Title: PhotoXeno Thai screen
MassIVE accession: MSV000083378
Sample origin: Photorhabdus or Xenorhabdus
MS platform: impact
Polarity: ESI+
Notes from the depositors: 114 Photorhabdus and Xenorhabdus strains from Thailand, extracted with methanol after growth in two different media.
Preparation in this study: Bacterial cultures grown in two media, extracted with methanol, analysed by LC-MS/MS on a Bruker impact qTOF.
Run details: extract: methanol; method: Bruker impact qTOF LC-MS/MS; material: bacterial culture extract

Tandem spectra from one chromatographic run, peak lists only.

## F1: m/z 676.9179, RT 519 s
big peaks (over 25%) at m/z 187.108, 267.170, 285.181, 329.182, 384.249, 497.333.
mid-size peaks (5 to 25%) at m/z 143.117, 171.113, 196.133, 214.144, 258.145, 268.173, 286.184, 298.176, 330.185, 356.254, 357.257, 385.252, 428.250, 498.336, 534.836, 541.334, 570.356, 570.857, 610.416, 611.419, 642.382, 643.384, 667.919, 668.420, 676.923.
small peaks (up to 5%) at m/z 284.197.

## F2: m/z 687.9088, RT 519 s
big peaks (over 25%) at m/z 187.107, 267.171, 285.181, 351.164, 356.255, 384.249, 497.333, 687.912.
mid-size peaks (5 to 25%) at m/z 143.117, 186.149, 188.111, 196.133, 214.143, 258.144, 268.174, 284.197, 329.182, 330.186, 357.256, 385.252, 450.231, 496.793, 498.338, 545.826, 546.330, 581.345, 581.847, 610.416, 611.417, 664.365, 667.388, 678.906, 679.410.
small peaks (up to 5%) at m/z 286.185, 343.194, 563.319.

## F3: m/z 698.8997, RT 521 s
big peaks (over 25%) at m/z 695.898, 696.399, 696.901, 698.905.
mid-size peaks (5 to 25%) at m/z 437.192.

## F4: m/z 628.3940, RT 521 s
big peaks (over 25%) at m/z 129.102, 214.143, 232.130, 246.145, 267.170, 342.241, 345.213, 356.254, 370.234, 384.249, 483.317, 497.333.
mid-size peaks (5 to 25%) at m/z 143.083, 186.149, 196.133, 203.103, 213.161, 215.139, 245.186, 247.145, 253.153, 270.180, 285.183, 298.174, 314.210, 316.183, 331.199, 371.233, 385.252, 458.300, 498.338, 522.326, 559.354, 596.401, 610.413, 619.392.

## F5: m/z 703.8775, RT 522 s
big peaks (over 25%) at m/z 699.407, 699.909, 703.884.
mid-size peaks (5 to 25%) at m/z 129.104, 143.117, 187.107, 196.133, 201.122, 258.143, 267.170, 268.171, 285.185, 343.193, 370.227, 384.246, 640.844, 641.353, 677.391, 677.898, 681.384, 698.903, 699.473, 700.412, 700.910.
small peaks (up to 5%) at m/z 214.145, 264.104, 380.113, 462.227, 553.297, 563.506, 596.316, 681.868, 682.391, 683.901.

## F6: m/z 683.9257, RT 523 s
big peaks (over 25%) at m/z 187.107, 201.123, 281.186, 299.197, 329.182, 398.265, 511.348.
mid-size peaks (5 to 25%) at m/z 157.133, 185.127, 214.145, 253.155, 267.171, 271.164, 282.189, 285.180, 300.198, 330.187, 343.197, 365.179, 370.234, 370.268, 384.250, 385.253, 399.269, 428.250, 429.258, 483.318, 497.336, 512.351, 541.335, 577.371, 581.350, 624.439, 625.435, 642.381, 683.927.

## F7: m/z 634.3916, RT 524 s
big peaks (over 25%) at m/z 116.069, 143.081, 196.133, 253.154, 258.145, 298.174, 342.237, 370.233, 483.316.
mid-size peaks (5 to 25%) at m/z 95.084, 129.101, 130.102, 157.131, 161.092, 186.150, 187.107, 199.180, 203.103, 214.145, 215.138, 232.131, 242.148, 254.158, 259.148, 270.180, 271.165, 280.165, 281.185, 282.188, 299.198, 316.186, 324.226, 357.213, 371.235, 398.264, 571.342.

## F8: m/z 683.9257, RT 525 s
big peaks (over 25%) at m/z 187.107, 201.124, 281.186, 299.196, 329.182, 343.198, 370.233, 398.265, 511.348.
mid-size peaks (5 to 25%) at m/z 186.149, 214.144, 215.139, 267.172, 282.189, 298.176, 300.199, 316.188, 330.185, 342.236, 356.253, 365.179, 370.270, 384.247, 399.268, 428.250, 483.318, 497.333, 512.351, 541.332, 577.363, 577.867, 581.345, 624.433, 642.383, 678.909, 683.935.

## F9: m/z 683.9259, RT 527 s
big peaks (over 25%) at m/z 187.108, 201.123, 267.170, 281.186, 299.196, 329.182, 343.198, 370.234, 384.249, 398.266, 399.270, 497.334, 511.349, 624.432.
mid-size peaks (5 to 25%) at m/z 157.133, 185.129, 214.144, 268.173, 282.188, 285.180, 298.176, 330.187, 342.239, 370.271, 428.251, 442.266, 483.319, 512.354, 541.334, 577.362, 577.864, 581.346, 581.850, 642.380, 674.927, 683.932.

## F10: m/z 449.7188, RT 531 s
big peaks (over 25%) at m/z 400.190, 400.691, 449.724.
mid-size peaks (5 to 25%) at m/z 327.653, 350.654, 351.156, 377.186, 377.688, 401.194.
small peaks (up to 5%) at m/z 328.153, 336.658, 378.189.

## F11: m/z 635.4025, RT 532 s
big peaks (over 25%) at m/z 175.107, 196.133, 246.145, 267.170, 285.181, 298.176, 345.213, 384.249.
mid-size peaks (5 to 25%) at m/z 104.069, 114.054, 143.081, 143.117, 171.112, 185.091, 186.149, 187.144, 203.103, 213.159, 214.144, 215.143, 247.148, 268.174, 280.165, 284.197, 286.184, 316.188, 356.254, 385.253, 415.255, 458.297, 497.334, 559.348.
small peaks (up to 5%) at m/z 227.175, 242.147, 498.334, 528.340.

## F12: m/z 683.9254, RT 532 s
big peaks (over 25%) at m/z 201.123, 267.170, 285.181, 343.198, 384.249, 497.333.
mid-size peaks (5 to 25%) at m/z 143.117, 171.112, 196.133, 214.145, 268.173, 272.161, 286.184, 298.177, 344.201, 356.254, 357.258, 385.252, 442.266, 498.335, 541.845, 555.349, 577.364, 577.866, 610.417, 611.420, 656.396, 674.928, 683.932.
small peaks (up to 5%) at m/z 202.126, 284.197, 316.188, 443.268, 675.427.

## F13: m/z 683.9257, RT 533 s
big peaks (over 25%) at m/z 201.123, 267.170, 285.181, 343.198, 384.249, 497.333.
mid-size peaks (5 to 25%) at m/z 143.117, 171.114, 196.133, 214.145, 268.173, 272.161, 284.197, 286.185, 298.177, 344.200, 356.254, 385.253, 442.266, 498.337, 541.845, 555.350, 577.363, 577.865, 610.416, 611.419, 656.397, 657.401, 674.924, 683.931.
small peaks (up to 5%) at m/z 202.126, 357.257, 443.269, 578.366, 675.429.

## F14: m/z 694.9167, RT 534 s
big peaks (over 25%) at m/z 201.124, 267.170, 285.181, 343.198, 384.249, 497.333, 694.919.
mid-size peaks (5 to 25%) at m/z 143.117, 171.116, 186.149, 196.133, 202.128, 214.144, 268.173, 272.162, 344.203, 356.254, 365.179, 366.183, 385.253, 406.234, 464.246, 498.335, 503.304, 503.805, 552.835, 553.336, 588.356, 588.858, 589.356, 594.864, 610.419, 611.421, 678.379, 685.916, 686.419.

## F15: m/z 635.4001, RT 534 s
big peaks (over 25%) at m/z 246.145, 267.171, 285.182, 356.254, 384.250, 497.333.
mid-size peaks (5 to 25%) at m/z 143.082, 143.118, 171.114, 175.108, 186.148, 196.134, 213.159, 214.145, 247.146, 268.173, 284.195, 286.184, 298.178, 316.186, 345.213, 346.216, 385.252, 458.299, 493.320, 498.336, 528.838, 529.341, 559.343, 610.414, 626.403, 635.404.
small peaks (up to 5%) at m/z 185.165, 302.210, 528.343.

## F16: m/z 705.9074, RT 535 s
big peaks (over 25%) at m/z 702.904, 703.406, 705.914.
mid-size peaks (5 to 25%) at m/z 703.909.
small peaks (up to 5%) at m/z 681.396.

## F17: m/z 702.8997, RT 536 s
big peaks (over 25%) at m/z 702.906.
small peaks (up to 5%) at m/z 192.029, 196.132, 201.122, 241.155, 267.170, 288.090, 343.201, 381.157, 384.248, 385.257, 563.501, 607.821, 617.310, 621.390, 625.539, 640.854, 641.720, 646.395, 649.869, 657.388, 657.894, 672.376, 673.973, 680.897, 681.386, 682.403, 682.885, 683.899, 684.394, 684.898, 693.896, 694.402, 698.902, 699.408.

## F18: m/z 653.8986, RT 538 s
big peaks (over 25%) at m/z 129.102, 200.128, 239.140, 328.223, 356.218, 469.302, 554.344.
mid-size peaks (5 to 25%) at m/z 130.104, 143.081, 157.096, 172.133, 182.118, 187.108, 253.154, 257.149, 270.180, 310.212, 329.182, 329.227, 330.184, 342.234, 357.221, 358.224, 370.233, 428.252, 470.302, 526.338, 554.846, 555.343, 582.385, 622.892, 642.387, 644.899, 653.902.
small peaks (up to 5%) at m/z 99.078, 240.140.

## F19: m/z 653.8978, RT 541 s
big peaks (over 25%) at m/z 129.102, 172.132, 239.139, 328.223, 356.218, 469.302, 554.345.
mid-size peaks (5 to 25%) at m/z 157.096, 182.118, 186.147, 187.106, 200.127, 214.146, 253.155, 257.149, 270.182, 271.164, 329.182, 329.225, 342.236, 357.221, 370.234, 371.238, 428.250, 437.194, 470.309, 476.801, 483.318, 525.833, 541.343, 547.334, 554.847, 555.341, 582.386, 644.896, 653.904.

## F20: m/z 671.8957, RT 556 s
big peaks (over 25%) at m/z 129.102, 186.149, 196.134, 214.144, 253.155, 271.165, 342.239, 370.234, 671.895.
mid-size peaks (5 to 25%) at m/z 95.084, 143.082, 143.117, 157.098, 171.113, 172.133, 182.118, 187.108, 187.149, 197.135, 200.128, 225.159, 254.158, 270.180, 324.229, 351.163, 371.236, 483.318, 487.291, 536.823, 563.317, 565.333, 565.835, 572.344, 572.845, 657.904, 662.898.

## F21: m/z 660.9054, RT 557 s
big peaks (over 25%) at m/z 129.102, 214.144, 253.155, 342.239, 370.234, 483.318.
mid-size peaks (5 to 25%) at m/z 157.097, 186.149, 187.108, 196.133, 254.159, 270.181, 271.165, 324.228, 329.182, 343.243, 371.237, 428.250, 476.299, 484.321, 525.834, 554.342, 554.844, 561.349, 596.400, 651.906, 652.408, 660.911.
small peaks (up to 5%) at m/z 555.345, 642.380.

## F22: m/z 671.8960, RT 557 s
big peaks (over 25%) at m/z 129.102, 214.144, 253.154, 342.239, 370.234, 483.318, 565.333, 671.900.
mid-size peaks (5 to 25%) at m/z 157.096, 186.149, 196.133, 215.147, 254.159, 270.183, 271.166, 371.238, 484.321, 487.290, 487.790, 536.822, 537.327, 565.835, 566.339, 596.404, 640.886, 657.905, 658.407, 662.897, 663.398.
small peaks (up to 5%) at m/z 324.228, 372.237, 392.213, 566.842, 572.340, 572.844, 663.901.

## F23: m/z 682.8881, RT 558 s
big peaks (over 25%) at m/z 679.884, 680.385, 682.893.
mid-size peaks (5 to 25%) at m/z 680.888, 681.388.

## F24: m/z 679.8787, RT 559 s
big peaks (over 25%) at m/z 679.885.
small peaks (up to 5%) at m/z 186.146, 187.104, 214.145, 253.156, 254.158, 267.171, 271.166, 329.179, 330.186, 342.240, 356.254, 370.231, 371.240, 384.251, 565.833, 586.921, 648.867, 651.881, 657.868, 657.918, 658.372, 658.871, 660.878, 662.385, 663.401, 671.358, 671.388, 671.901, 672.399, 672.898, 673.891, 674.895, 675.892, 676.894.

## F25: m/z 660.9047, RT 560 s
big peaks (over 25%) at m/z 253.155, 271.165, 342.238, 370.234, 483.317.
mid-size peaks (5 to 25%) at m/z 129.102, 143.118, 186.149, 187.108, 196.134, 214.144, 254.158, 270.182, 324.227, 329.182, 343.241, 371.237, 428.250, 476.298, 484.321, 525.831, 554.343, 554.844, 561.349, 642.382, 651.904, 652.403, 660.910.
small peaks (up to 5%) at m/z 182.118, 352.222, 384.250, 555.345, 596.403.

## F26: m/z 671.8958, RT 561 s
big peaks (over 25%) at m/z 214.144, 253.155, 370.234, 565.334, 671.901.
mid-size peaks (5 to 25%) at m/z 129.102, 143.119, 171.113, 186.148, 196.134, 200.129, 267.172, 271.165, 342.238, 371.236, 372.242, 483.318, 484.322, 487.290, 487.787, 536.825, 537.330, 565.835, 566.337, 572.343, 572.848, 573.353, 640.884, 662.896, 663.396, 663.897.
small peaks (up to 5%) at m/z 215.147, 254.159, 270.182, 272.167, 505.302.

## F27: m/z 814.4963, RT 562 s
big peaks (over 25%) at m/z 814.500.
mid-size peaks (5 to 25%) at m/z 301.157, 335.991, 386.244, 399.257, 437.193.
small peaks (up to 5%) at m/z 120.082, 155.116, 183.116, 203.016, 267.170, 282.179, 302.185, 372.256, 381.245, 387.256, 399.293, 414.238, 431.221, 432.253, 486.179, 549.351, 573.765, 577.372, 609.647, 611.355, 612.350, 615.355, 629.371, 646.838, 654.834, 682.902, 715.432, 751.373, 755.047, 812.491.

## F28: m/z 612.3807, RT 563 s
big peaks (over 25%) at m/z 95.084, 129.102, 186.147, 214.145, 215.140, 232.130, 253.155, 331.194, 342.239, 370.235, 465.307, 483.312.
mid-size peaks (5 to 25%) at m/z 119.082, 143.119, 169.062, 187.148, 196.132, 197.133, 209.128, 233.131, 252.180, 254.156, 270.183, 271.164, 298.178, 315.166, 342.110, 367.741, 371.235, 385.921, 411.268, 427.753, 442.288, 444.280, 506.319, 530.296.

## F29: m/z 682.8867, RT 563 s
big peaks (over 25%) at m/z 679.884, 680.387, 682.891.
mid-size peaks (5 to 25%) at m/z 437.193, 660.876, 680.888.
small peaks (up to 5%) at m/z 143.117, 196.134, 253.155, 331.661, 370.234, 648.866, 657.867, 658.371.

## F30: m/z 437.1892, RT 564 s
big peaks (over 25%) at m/z 437.194.
mid-size peaks (5 to 25%) at m/z 269.111, 303.119, 368.181, 383.699.
small peaks (up to 5%) at m/z 95.084, 119.084, 120.087, 129.101, 149.025, 190.122, 242.063, 259.093, 270.112, 292.121, 297.242, 298.249, 302.147, 304.119, 311.163, 312.659, 319.146, 320.673, 328.652, 334.160, 344.096, 351.177, 356.664, 360.702, 361.200, 363.192, 368.685, 369.182, 384.200, 392.183, 433.237.
